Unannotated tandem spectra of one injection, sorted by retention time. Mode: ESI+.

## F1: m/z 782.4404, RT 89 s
strong (>30%): 80.947 256.819 432.688 434.688 546.617 548.606 550.605 608.558 664.524 666.525 724.484
medium (5-30%): 196.867 374.732 374.936 519.873 606.558 607.991 610.562

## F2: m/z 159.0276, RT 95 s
strong (>30%): 101.058 114.091
medium (5-30%): 114.126 121.128
weak (<5%): 101.113

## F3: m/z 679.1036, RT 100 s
strong (>30%): 679.102
medium (5-30%): 80.948 263.996 406.010 447.832 661.092
weak (<5%): 96.918 343.694 359.144 398.256 432.699 446.669 493.107 525.804 525.998 561.913 561.970 593.417

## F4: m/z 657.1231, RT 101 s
strong (>30%): 657.123
medium (5-30%): 254.984 300.053 301.040 309.002 384.021 399.032 422.773 426.671 428.706 429.189 492.240 528.076 639.120
weak (<5%): 312.786 425.273 471.058 644.572

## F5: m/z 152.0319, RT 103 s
strong (>30%): 106.066 108.080 109.084 110.033 134.059
medium (5-30%): 96.080 109.108
weak (<5%): 106.113 108.122 134.125

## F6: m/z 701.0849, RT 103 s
strong (>30%): 384.018 701.083
medium (5-30%): 125.856 166.885 177.109 313.951 372.735 380.912 383.769 432.473 433.708 626.853 626.903 644.856
weak (<5%): 334.160 353.712 384.082 384.118

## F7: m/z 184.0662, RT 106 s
strong (>30%): 84.081 86.095 125.000 136.077
medium (5-30%): 86.121 94.856 112.075 123.115
weak (<5%): 84.119 102.123 125.046 125.065 136.130

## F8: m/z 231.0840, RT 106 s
strong (>30%): 104.070
medium (5-30%): 86.954 86.982 97.064 104.098 104.112 134.940 208.855
weak (<5%): 97.092

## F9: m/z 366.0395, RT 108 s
strong (>30%): 62.981 132.987 192.025 348.029
medium (5-30%): 80.946 131.008 192.062 214.070 215.015 241.152 244.021 330.017
weak (<5%): 63.014 82.944 131.038 174.994 192.240 348.081

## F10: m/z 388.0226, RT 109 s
strong (>30%): 118.021 132.989 153.064 163.121 179.967 266.004 273.961 284.011 285.012 309.986
medium (5-30%): 80.951 126.973 162.182 174.012 209.850 214.003 241.076 388.027

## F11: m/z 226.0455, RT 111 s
strong (>30%): 60.080 70.064 209.128
medium (5-30%): 70.090 137.013 142.083 208.058

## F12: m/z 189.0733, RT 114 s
strong (>30%): 117.927 171.057
medium (5-30%): 86.905 117.974 155.027

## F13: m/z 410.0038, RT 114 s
strong (>30%): 195.996 261.998 306.996
medium (5-30%): 231.066 262.210 305.990 329.993 382.142 395.135
weak (<5%): 196.069

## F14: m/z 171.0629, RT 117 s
strong (>30%): 90.904 128.042 131.931
medium (5-30%): 158.021
weak (<5%): 131.978 139.874

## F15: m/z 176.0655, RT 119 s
strong (>30%): 70.066 85.027
medium (5-30%): 88.072 125.112 148.143

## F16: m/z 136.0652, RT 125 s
strong (>30%): 92.025 96.055 121.037
medium (5-30%): 94.992 96.896 118.920 126.914
weak (<5%): 96.097

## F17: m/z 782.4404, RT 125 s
strong (>30%): 430.704 544.608 548.603 666.522 668.503
medium (5-30%): 83.034 258.868 373.029 373.277 432.695 432.954 550.607 550.940 566.550 606.565 630.204 726.481 746.807

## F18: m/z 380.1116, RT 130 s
strong (>30%): 76.021 80.947 189.031 191.046 227.047 233.057 256.857 291.064 324.858
medium (5-30%): 84.044 130.096 144.009 148.043 149.019 180.050 223.047 245.055 277.077

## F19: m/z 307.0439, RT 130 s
strong (>30%): 76.022 84.041 162.022
medium (5-30%): 80.947 143.026 153.064 162.075
weak (<5%): 76.060 182.944

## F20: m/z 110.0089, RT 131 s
strong (>30%): 68.187 71.929
medium (5-30%): 68.219 71.953 77.895 83.374

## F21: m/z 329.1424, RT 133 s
strong (>30%): 130.033 176.065 300.992
medium (5-30%): 135.939 165.093 176.129 177.067 224.748 228.913
weak (<5%): 111.109 135.961 165.115 292.358 301.088

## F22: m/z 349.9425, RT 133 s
strong (>30%): 106.085 176.064 181.008
medium (5-30%): 84.931 167.971 174.103 176.092 203.887 293.978 335.031
weak (<5%): 181.066

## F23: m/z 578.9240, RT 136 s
strong (>30%): 136.061
medium (5-30%): 71.984 95.991 291.065 324.290 339.735 345.915 392.659 405.873 408.846 416.824 446.886 531.966 560.906
weak (<5%): 72.005 346.933 516.345 571.503

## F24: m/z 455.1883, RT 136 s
strong (>30%): 96.921 176.064 223.875 231.860 455.191
medium (5-30%): 129.897 223.919 240.170 274.254 368.060 397.769 398.981 429.362
weak (<5%): 96.962 231.912 274.289 342.117

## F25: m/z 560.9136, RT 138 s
strong (>30%): 80.948 104.105 136.063 196.863 206.893 231.075 256.820 295.829 328.250 375.039 387.099 408.853 440.069 447.882 524.904
medium (5-30%): 407.846 426.670 560.915

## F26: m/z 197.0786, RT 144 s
strong (>30%): 107.953 138.963
medium (5-30%): 107.992
weak (<5%): 139.016

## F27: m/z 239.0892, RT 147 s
strong (>30%): 72.082 196.057
medium (5-30%): 199.081 230.027
weak (<5%): 135.933

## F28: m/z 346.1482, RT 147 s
strong (>30%): 120.044 136.062 148.061 154.083 195.025 222.076 284.118 346.148
medium (5-30%): 63.072 170.025 184.071 234.114 236.893 284.166
weak (<5%): 136.119 195.104 284.183 284.219

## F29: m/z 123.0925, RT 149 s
strong (>30%): 80.048 84.960 123.091
medium (5-30%): 79.042 81.052 81.935 82.936 98.946 107.058 109.945
weak (<5%): 81.069 84.999 95.893 109.976

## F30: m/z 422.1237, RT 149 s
strong (>30%): 80.946 169.982 240.878 275.071 349.884
medium (5-30%): 79.057 163.024 170.014 180.029 201.157 240.920 347.089 349.925 349.966
weak (<5%): 80.993 250.996 275.142 347.127

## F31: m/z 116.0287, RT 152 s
strong (>30%): 90.903
medium (5-30%): 65.036 68.959 75.031 76.926

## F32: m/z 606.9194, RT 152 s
strong (>30%): 136.061
medium (5-30%): 137.055 152.055 178.072 186.015 247.068 254.821 368.755 386.794 395.921 397.791 446.880 448.878 542.903 553.065 561.923 562.911 570.700

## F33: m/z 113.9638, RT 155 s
strong (>30%): 68.980 75.027
medium (5-30%): 60.987 69.006 72.986 75.054
weak (<5%): 69.017

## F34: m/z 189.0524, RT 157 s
strong (>30%): 132.985 144.042 172.098
medium (5-30%): 144.094 144.120 144.133 160.908 172.139
weak (<5%): 62.017 132.904 172.170

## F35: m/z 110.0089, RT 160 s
strong (>30%): 68.983 74.931
medium (5-30%): 69.268
weak (<5%): 69.029 93.294

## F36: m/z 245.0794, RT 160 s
strong (>30%): 85.063 140.929 221.978
medium (5-30%): 85.101 102.089 180.874 190.086
weak (<5%): 85.111 116.149 242.142

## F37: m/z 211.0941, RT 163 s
strong (>30%): 93.967 96.961 97.026 136.058 142.086 152.978 174.962
medium (5-30%): 97.096 157.996 173.131

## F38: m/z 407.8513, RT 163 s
strong (>30%): 80.948 146.028 312.836 390.040
medium (5-30%): 146.080 282.063 290.150 313.124 407.846

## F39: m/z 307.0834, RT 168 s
strong (>30%): 76.021 109.050 130.050 140.015 144.010 202.041
medium (5-30%): 95.038 100.979 136.061 143.078 162.022 162.855 185.894 205.062 210.008 231.039 249.085 288.835

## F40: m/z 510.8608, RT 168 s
strong (>30%): 84.082 464.704 510.866
medium (5-30%): 84.119 376.794 406.116

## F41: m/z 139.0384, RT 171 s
strong (>30%): 72.936 95.973 97.968 100.932
medium (5-30%): 68.998 99.935
weak (<5%): 72.962 98.010 98.059 98.862 100.977

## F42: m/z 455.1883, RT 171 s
strong (>30%): 455.189
medium (5-30%): 164.918 317.130 337.959 411.774 411.910
weak (<5%): 164.970 206.088 213.135 243.183 368.769 411.929

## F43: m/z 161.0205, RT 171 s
strong (>30%): 85.031 130.948 136.051
medium (5-30%): 70.957 130.980
weak (<5%): 131.011

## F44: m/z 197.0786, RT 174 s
strong (>30%): 64.016 67.935 96.961 110.958 112.016 156.000
medium (5-30%): 64.035 139.128 139.962 152.804
weak (<5%): 111.014 139.036 181.047

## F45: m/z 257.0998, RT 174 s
strong (>30%): 74.931 95.084 124.999 155.000 198.928 207.113 239.063
medium (5-30%): 81.109 142.144 155.033
weak (<5%): 74.954 125.063 207.169

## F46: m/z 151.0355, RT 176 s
strong (>30%): 68.982 70.980 104.959 110.009
medium (5-30%): 69.004 69.014 110.055

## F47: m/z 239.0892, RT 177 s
strong (>30%): 64.971 74.930 80.947 125.074 136.905 136.930 166.124 196.096
medium (5-30%): 142.027 152.899 194.053 196.138
weak (<5%): 136.957 172.135

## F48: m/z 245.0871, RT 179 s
strong (>30%): 60.044 70.064 74.930 82.066 85.063 127.990 132.064 170.933 188.904 226.117 230.171
medium (5-30%): 111.014 119.012 128.149 129.101 170.151 206.915 229.149

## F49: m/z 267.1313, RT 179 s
strong (>30%): 136.061 137.059 138.063 139.111 162.013 222.914 267.132
medium (5-30%): 131.168 191.079 194.038 215.000 239.201 260.947
weak (<5%): 137.110 138.109 139.146 162.071 234.265

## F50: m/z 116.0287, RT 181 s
strong (>30%): 60.974 70.064 72.053 72.986
medium (5-30%): 61.008 70.099 72.934 86.020 90.903
weak (<5%): 72.091

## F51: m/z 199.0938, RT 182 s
strong (>30%): 102.092
medium (5-30%): 62.060 68.067 87.959 96.964 113.963 117.933 136.920 138.964
weak (<5%): 97.003 138.926

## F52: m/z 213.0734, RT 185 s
strong (>30%): 122.072 136.087 140.908 183.899
medium (5-30%): 72.079 72.088 82.042 84.958 96.962 138.053 183.970 184.226 208.086
weak (<5%): 136.139 138.078

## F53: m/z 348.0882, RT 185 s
strong (>30%): 80.947 84.045 118.030 136.062 168.840
medium (5-30%): 135.054 152.057 162.022 178.073 199.052 201.856 220.085 257.818 291.107 312.890 317.060 321.814 345.797

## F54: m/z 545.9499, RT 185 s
strong (>30%): 98.032 136.060 214.071 232.083 306.838 545.950
medium (5-30%): 136.084 157.157 214.106 218.259 229.092 232.120 248.990 296.861 448.966 533.611
weak (<5%): 98.072

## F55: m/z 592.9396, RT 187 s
strong (>30%): 80.947 97.028 137.064 191.080 451.146 560.910
medium (5-30%): 112.051 136.059 178.070 242.236 312.858 330.072 349.719 408.922 473.971 486.749 503.230 537.676

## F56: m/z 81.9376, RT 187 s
strong (>30%): 70.941 79.942 81.936
medium (5-30%): 70.957

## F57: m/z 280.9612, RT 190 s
strong (>30%): 110.061 110.974 136.061 148.061 166.888 178.071 193.073 202.965 234.898
medium (5-30%): 71.011 132.902 185.007 203.007 230.871 232.872 236.866 254.266 268.817

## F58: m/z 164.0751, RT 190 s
strong (>30%): 84.960
medium (5-30%): 61.010 71.953 84.990

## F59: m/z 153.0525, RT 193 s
strong (>30%): 65.036 70.980 85.945 110.953 112.005 136.010 136.933
medium (5-30%): 112.025
weak (<5%): 85.970 87.901 93.937 136.042

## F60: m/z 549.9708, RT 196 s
strong (>30%): 136.061 531.958
medium (5-30%): 97.027 137.064 378.893 392.440 396.901 397.076 448.693 474.804 513.726 513.946 534.918
weak (<5%): 451.993 490.772 522.372 534.011 549.973

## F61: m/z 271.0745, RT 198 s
strong (>30%): 152.072 176.095 183.968 216.895 227.080
medium (5-30%): 86.005 149.068 160.873 175.086 177.800 180.089 186.900 203.225 227.200 237.880
weak (<5%): 86.035 152.113 161.063

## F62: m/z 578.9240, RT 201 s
strong (>30%): 136.059 206.062 250.084 395.946 458.877 481.973 560.919
medium (5-30%): 230.065 335.277 338.848 346.882 373.219 445.920 447.884 462.232 489.079 560.094 561.912

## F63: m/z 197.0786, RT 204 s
strong (>30%): 68.936 138.961 140.954
medium (5-30%): 96.959 128.985 130.850 138.995 141.103 141.821 151.021 156.009
weak (<5%): 68.965 139.012 141.001

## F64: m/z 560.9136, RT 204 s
strong (>30%): 136.062 201.077 208.808 231.075 312.832 360.754 367.942 379.224 407.841 446.881 447.908 507.950 508.660 528.065 530.211
medium (5-30%): 164.007 466.932 527.835

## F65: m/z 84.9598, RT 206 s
strong (>30%): 68.024
medium (5-30%): 82.977

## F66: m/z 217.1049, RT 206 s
strong (>30%): 84.958 85.027 97.010 100.075 100.930 117.931 128.940 181.923 199.929 217.103
medium (5-30%): 93.965 93.984 113.117 117.951 128.974 134.919 184.001
weak (<5%): 199.986

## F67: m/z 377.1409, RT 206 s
strong (>30%): 76.021 84.958 136.061 146.966 162.019 233.085 246.091 273.092 360.873 377.142
medium (5-30%): 71.049 76.044 130.052 246.127 291.063 346.420 347.095

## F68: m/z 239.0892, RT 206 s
strong (>30%): 72.938 135.869 136.061 137.964 138.132 138.965 149.070 160.053 175.915
medium (5-30%): 69.017 72.950 73.922 140.883 154.949
weak (<5%): 135.918

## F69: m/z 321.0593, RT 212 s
strong (>30%): 80.947 112.049 176.058 178.072 179.067 286.786
medium (5-30%): 61.045 73.054 135.053 244.300 270.282 272.914 286.836 288.020 289.239
weak (<5%): 127.108 136.054 176.092

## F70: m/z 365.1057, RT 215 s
strong (>30%): 83.013 113.054 120.079 148.074 162.949 192.863 211.895 285.812 290.920 323.952
medium (5-30%): 85.962 201.845 223.960 238.212 273.195 273.794 289.840 365.102

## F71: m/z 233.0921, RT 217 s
strong (>30%): 80.046 86.094 118.918 136.929 137.065 152.904 162.907 170.914 184.833
medium (5-30%): 84.962 115.849 118.945 131.986 134.871 136.963 137.111 198.928
weak (<5%): 176.046

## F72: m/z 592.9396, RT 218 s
strong (>30%): 136.064 152.058 211.055 272.017 407.071 429.758 447.882 464.801 528.911 542.895 550.153 560.915 562.921
medium (5-30%): 116.085 385.960 423.842 429.878 561.459

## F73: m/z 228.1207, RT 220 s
strong (>30%): 72.079 97.944 110.900 119.156 137.939 149.925 155.969 182.934 228.118
medium (5-30%): 65.001 200.922

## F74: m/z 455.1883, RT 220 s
strong (>30%): 88.077 164.105 252.901 360.759 365.117 380.354 392.708 455.188
medium (5-30%): 98.094 256.801 315.808
weak (<5%): 313.226 360.819 380.445

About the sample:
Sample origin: Homo sapiens
Acquired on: 6540 Q-TOF LC/MS
Treatment: anti-CD3/CD28 antibodies
Material: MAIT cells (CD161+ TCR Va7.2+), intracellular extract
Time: 16 h
Dataset: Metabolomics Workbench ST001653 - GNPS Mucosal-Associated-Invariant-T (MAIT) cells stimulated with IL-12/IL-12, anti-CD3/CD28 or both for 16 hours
